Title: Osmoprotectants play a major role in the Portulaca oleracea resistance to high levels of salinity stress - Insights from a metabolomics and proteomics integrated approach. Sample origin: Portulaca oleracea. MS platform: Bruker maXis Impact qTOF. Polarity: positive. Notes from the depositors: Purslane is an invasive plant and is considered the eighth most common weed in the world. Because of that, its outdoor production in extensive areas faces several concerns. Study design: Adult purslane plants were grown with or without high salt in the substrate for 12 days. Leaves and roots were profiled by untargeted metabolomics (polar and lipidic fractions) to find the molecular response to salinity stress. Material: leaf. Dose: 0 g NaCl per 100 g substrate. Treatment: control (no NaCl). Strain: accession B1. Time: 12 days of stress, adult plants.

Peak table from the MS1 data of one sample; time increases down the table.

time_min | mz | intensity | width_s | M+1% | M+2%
7.04 | 367.113 | 8.2e2 | 15 | - | -
7.05 | 838.601 | 1.1e3 | 5 | - | -
7.05 | 758.222 | 8.5e2 | 20 | - | -
7.06 | 759.223 | 1.4e3 | 36 | - | -
7.06 | 1029.748 | 1.2e3 | 28 | - | -
7.06 | 661.815 | 1.0e3 | 14 | 85 | -
7.06 | 431.242 | 9.7e2 | 27 | - | -
7.06 | 371.229 | 9.3e2 | 24 | - | -
7.06 | 900.752 | 8.9e2 | 4 | - | -
7.07 | 874.638 | 1.1e3 | 7 | - | -
7.09 | 1071.269 | 1.0e3 | 3 | - | -
7.09 | 331.923 | 8.1e2 | 2 | - | -
7.09 | 752.039 | 8.0e2 | 7 | - | -
7.09 | 1057.734 | 1.7e3 | 11 | 90 | -
7.09 | 1053.779 | 1.3e3 | 12 | - | -
7.09 | 299.259 | 9.8e2 | 19 | - | -
7.10 | 1073.706 | 1.6e3 | 10 | 89 | 49
7.10 | 362.866 | 8.0e2 | 6 | - | -
7.11 | 470.334 | 1.5e3 | 17 | - | -
7.12 | 1013.228 | 9.1e2 | 49 | - | -
7.13 | 739.539 | 1.3e3 | 18 | - | -
7.13 | 344.228 | 1.3e3 | 35 | - | -
7.13 | 495.833 | 1.2e3 | 37 | - | -
7.13 | 300.930 | 8.6e2 | 5 | - | -
7.13 | 1010.402 | 8.2e2 | 6 | - | -
7.13 | 991.056 | 8.0e2 | 10 | - | -
7.14 | 778.567 | 1.0e3 | 25 | - | -
7.14 | 896.643 | 9.2e2 | 3 | - | -
7.14 | 341.307 | 8.8e2 | 2 | - | -
7.14 | 360.323 | 8.5e2 | 4 | - | -
7.14 | 359.316 | 9.7e2 | 53 | - | -
7.14 | 826.631 | 8.3e2 | 9 | - | -
7.15 | 875.303 | 9.9e2 | 12 | - | -
7.15 | 879.822 | 8.5e2 | 18 | - | -
7.17 | 971.706 | 1.1e3 | 9 | - | -
7.17 | 952.359 | 9.2e2 | 8 | 88 | -
7.17 | 642.805 | 8.3e2 | 4 | - | -
7.17 | 345.142 | 8.1e2 | 3 | - | -
7.18 | 758.553 | 1.0e3 | 28 | - | -
7.19 | 894.652 | 8.8e2 | 5 | - | -
